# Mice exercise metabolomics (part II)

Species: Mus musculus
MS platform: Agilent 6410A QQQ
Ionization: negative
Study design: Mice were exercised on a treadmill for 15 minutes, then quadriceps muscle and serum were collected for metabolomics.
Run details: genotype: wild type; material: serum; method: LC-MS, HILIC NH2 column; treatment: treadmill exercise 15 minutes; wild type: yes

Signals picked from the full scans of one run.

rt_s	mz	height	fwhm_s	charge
887	322.751	1.0e3	12	-
887	114.930	1.0e3	14	-
887	489.280	9.0e2	37	-
888	294.823	1.8e3	64	-
888	157.124	1.5e3	8	-
888	263.050	1.1e3	13	-
889	156.993	2.7e3	83	-
889	384.730	1.2e3	49	-
889	285.103	9.1e2	12	-
890	124.009	1.4e3	29	-
890	198.909	1.1e3	32	-
890	210.923	1.1e3	28	-
890	433.295	1.0e3	69	-
890	276.994	8.7e2	9	-
891	239.038	2.0e3	9	-
892	238.863	1.9e3	26	-
892	368.757	1.4e3	35	-
892	246.815	1.1e3	48	-
892	276.991	9.1e2	11	-
893	310.795	3.0e3	59	-
893	312.793	2.1e3	60	-
893	442.691	9.1e2	39	-
894	238.861	1.9e3	33	-
894	195.815	1.7e3	19	-
894	114.982	1.5e3	68	-
894	172.885	1.3e3	45	-
895	114.928	1.3e3	120	-
895	248.046	1.2e3	26	-
895	246.819	9.8e2	13	-
895	270.853	9.5e2	16	-
896	154.945	3.0e3	31	-
896	72.972	1.5e3	62	-
896	168.918	9.9e2	10	-
896	320.750	9.5e2	38	-
896	150.949	8.0e2	27	-
897	386.725	1.1e3	27	-
897	134.930	1.0e3	23	-
897	90.938	9.2e2	71	-
897	444.686	8.1e2	11	-
898	192.957	9.3e2	11	-
